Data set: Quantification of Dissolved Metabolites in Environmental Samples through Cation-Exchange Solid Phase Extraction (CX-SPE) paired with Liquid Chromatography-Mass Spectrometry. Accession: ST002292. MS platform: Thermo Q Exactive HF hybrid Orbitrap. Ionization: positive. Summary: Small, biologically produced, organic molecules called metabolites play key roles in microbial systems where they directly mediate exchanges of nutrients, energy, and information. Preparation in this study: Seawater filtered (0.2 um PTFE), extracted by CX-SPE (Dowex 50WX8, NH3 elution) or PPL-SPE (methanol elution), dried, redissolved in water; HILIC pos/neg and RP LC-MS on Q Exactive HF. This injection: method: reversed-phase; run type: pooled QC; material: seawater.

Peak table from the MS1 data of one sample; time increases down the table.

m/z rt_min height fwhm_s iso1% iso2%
91.030 12.16 1.3e5 19 - -
213.011 12.16 4.8e4 148 - -
102.092 12.18 2.1e5 11 - -
366.316 12.18 4.5e4 24 - -
194.022 12.19 4.8e4 200 - -
354.316 12.20 6.0e4 23 - -
308.295 12.20 1.0e5 8 - -
336.326 12.20 5.4e4 6 - -
520.312 12.21 7.0e4 6 - -
354.337 12.21 1.1e5 6 28 -
505.390 12.25 4.5e4 3 - -
384.326 12.25 5.5e4 3 - -
263.612 12.26 6.7e4 3 - -
271.275 12.26 3.6e5 3 18 -
95.050 12.26 1.4e5 6 - -
451.275 12.27 4.4e5 3 30 -
423.243 12.27 1.1e5 3 27 -
427.369 12.27 7.0e4 3 - -
428.199 12.27 6.7e4 3 - -
505.322 12.27 6.2e4 4 - -
102.092 12.27 2.2e5 9 - -
483.377 12.27 5.6e4 3 77 -
188.564 12.30 2.1e5 13 - -
461.364 12.30 4.8e4 2 - -
114.559 12.31 8.8e4 173 - -
479.096 12.35 2.1e5 4 37 13
183.989 12.36 4.9e4 7 - -
310.311 12.38 4.3e5 3 23 -
95.050 12.39 1.4e5 9 - -
222.486 12.43 5.7e4 3 - -
95.050 12.44 1.3e5 9 - -
123.551 12.46 9.9e4 257 - -
124.041 12.47 7.8e4 32 - -
102.092 12.48 2.3e5 14 - -
94.546 12.48 1.1e5 36 - -
91.030 12.50 1.5e5 27 - -
334.311 12.50 8.9e4 3 - -
188.564 12.51 2.1e5 16 - -
462.343 12.51 9.6e4 3 28 -
183.989 12.52 5.4e4 10 - -
368.332 12.52 5.4e4 28 - -
554.177 12.52 1.9e5 2 40 23
371.102 12.52 4.5e4 3 - -
236.172 12.53 8.3e4 3 - -
222.488 12.57 5.8e4 10 - -
405.279 12.58 1.4e5 3 33 -
552.448 12.58 7.8e4 2 - -
411.297 12.58 5.5e4 3 - -
431.385 12.59 1.7e5 3 25 -
209.987 12.59 8.5e4 438 - -
410.258 12.59 5.5e4 3 - -
191.143 12.59 5.0e4 3 - -
226.180 12.59 2.9e5 3 15 -
209.154 12.59 1.2e5 3 - -
408.309 12.59 9.9e4 2 35 -
244.191 12.59 9.2e4 4 - -
173.133 12.59 5.5e4 3 - -
208.170 12.59 5.2e4 4 - -
421.252 12.59 4.7e4 3 - -
384.326 12.63 2.9e5 4 29 -
298.311 12.63 1.1e5 7 26 -
508.422 12.64 1.5e5 3 30 -
476.323 12.65 5.9e4 4 - -
324.326 12.66 6.2e4 8 - -
297.279 12.68 6.0e4 3 - -
360.311 12.68 4.6e4 3 - -
95.050 12.69 1.2e5 5 - -
390.322 12.69 1.2e5 3 - -
395.277 12.70 3.8e5 3 26 -
283.263 12.70 7.6e4 4 - -
180.022 12.70 5.9e4 186 - -
226.180 12.71 3.1e5 3 14 -
464.395 12.71 2.5e5 3 32 -
408.309 12.71 1.2e5 3 20 -
198.185 12.71 7.5e4 4 - -
193.159 12.71 5.2e4 4 - -
244.191 12.72 3.4e5 3 13 -
431.385 12.72 1.9e5 3 30 -
209.154 12.72 1.4e5 3 - -
384.348 12.72 1.3e5 3 27 -
173.133 12.72 6.3e4 3 - -
191.143 12.72 5.6e4 3 - -
211.169 12.72 5.3e4 3 - -
208.170 12.72 4.8e4 3 - -
250.178 12.72 6.4e4 4 - -
163.148 12.72 5.7e4 3 - -
410.363 12.75 7.9e4 4 29 -
183.988 12.75 4.9e4 4 - -
326.378 12.76 1.0e5 9 29 -
336.326 12.77 4.5e5 3 25 -
447.347 12.78 7.9e4 1 - -
124.041 12.79 7.1e4 15 - -
156.991 12.79 1.7e5 210 - -
420.369 12.80 2.4e5 3 25 -
534.437 12.80 8.7e4 3 26 -
95.050 12.80 1.3e5 27 - -
188.564 12.81 2.0e5 7 - -
324.326 12.81 8.1e4 4 - -
136.076 12.82 5.9e4 394 - -
199.014 12.82 5.2e4 166 - -
490.411 12.86 1.4e5 3 31 -
91.030 12.87 1.3e5 11 - -
126.542 12.87 5.5e4 5 - -
386.342 12.87 3.0e5 4 31 -
378.222 12.87 9.8e4 4 31 -
222.488 12.88 5.5e4 7 - -
326.342 12.89 4.8e4 3 - -
183.989 12.90 5.5e4 11 - -
421.293 12.92 2.6e5 4 27 -
371.316 12.92 1.4e5 3 28 -
416.338 12.92 1.4e5 3 - -
388.343 12.92 5.9e4 3 - -
416.374 12.92 5.3e4 2 - -
393.298 12.93 5.6e4 3 - -
446.384 12.94 1.8e5 3 22 -
124.041 12.96 8.1e4 14 - -
326.378 12.97 1.4e5 5 23 -
188.564 12.99 1.6e5 6 13 -
102.092 13.02 2.3e5 24 - -
222.491 13.02 4.7e4 8 - -
510.280 13.05 2.7e5 3 38 -
188.564 13.05 1.9e5 9 - -
527.306 13.05 8.6e4 3 51 -
555.338 13.06 8.8e4 3 46 -
288.039 13.07 6.6e4 280 - -
104.037 13.07 6.1e4 280 - -
205.017 13.08 2.6e5 197 - -
422.295 13.08 2.4e5 3 24 -
383.400 13.08 1.8e5 3 25 -
360.324 13.08 1.3e5 3 27 -
237.661 13.08 1.1e5 4 33 -
465.269 13.08 6.4e4 3 - -
184.037 13.08 6.2e4 41 - -
303.305 13.08 5.7e4 3 - -
470.224 13.08 5.0e4 4 - -
198.017 13.08 4.8e4 15 - -
321.315 13.08 3.9e5 3 23 -
463.321 13.08 1.6e5 3 29 -
91.030 13.08 1.5e5 7 - -
111.522 13.08 7.7e4 69 - -
453.292 13.08 6.3e4 3 - -
242.199 13.08 5.9e4 3 - -
398.374 13.08 5.3e4 3 - -
467.266 13.08 4.9e4 3 - -
143.060 13.09 2.3e5 246 - -
224.012 13.09 1.8e5 384 - -
212.032 13.09 8.6e4 359 - -
113.036 13.09 7.7e4 4 - -
436.343 13.09 1.3e5 3 30 -
94.546 13.09 1.2e5 20 - -
413.266 13.10 2.0e5 3 23 -
490.390 13.10 4.5e4 2 - -
91.030 13.10 1.4e5 4 - -
222.489 13.10 8.2e4 10 - -
128.107 13.10 7.3e4 462 - -
392.238 13.12 2.4e5 3 32 -
124.041 13.13 7.2e4 9 - -
628.195 13.14 1.2e5 3 58 40
102.092 13.14 2.2e5 13 - -
125.045 13.15 5.7e4 31 - -
197.020 13.16 4.6e4 6 - -
183.989 13.18 5.7e4 35 - -
91.030 13.19 1.3e5 2 - -
447.347 13.19 1.5e5 2 - -
188.564 13.21 1.8e5 20 - -
418.353 13.21 5.6e4 3 - -
91.030 13.21 1.2e5 2 - -
423.309 13.22 1.9e5 3 27 -
352.358 13.22 7.4e4 4 - -
95.050 13.22 1.1e5 35 - -
492.426 13.22 7.8e4 3 - -
124.041 13.22 6.8e4 29 - -
94.547 13.24 8.1e4 7 - -
555.128 13.24 4.5e4 6 - -
448.400 13.30 9.7e4 3 - -
222.490 13.36 5.6e4 10 - -
102.092 13.37 2.1e5 6 - -
181.015 13.40 1.6e5 99 - -
447.348 13.42 5.0e4 6 - -
419.316 13.46 8.4e4 9 28 -
94.546 13.46 1.0e5 18 - -
113.017 13.48 5.4e4 119 - -
102.092 13.49 2.1e5 8 - -
188.563 13.49 1.6e5 2 - -
91.030 13.51 1.4e5 18 - -
132.035 13.52 6.7e4 69 - -
188.564 13.53 1.5e5 33 - -
91.030 13.53 1.2e5 2 - -
183.988 13.56 5.5e4 2 - -
91.030 13.57 1.4e5 1 - -
463.426 13.64 5.6e4 3 - -
702.214 13.67 1.1e5 3 51 37
91.030 13.67 1.3e5 6 - -
222.491 13.68 5.3e4 8 - -
216.097 13.72 1.0e5 217 - -
215.090 13.73 1.4e5 170 - -
368.154 13.74 1.1e5 3 19 -
209.077 13.74 6.2e4 20 - -
124.041 13.76 5.3e4 5 - -
222.491 13.77 5.2e4 10 - -
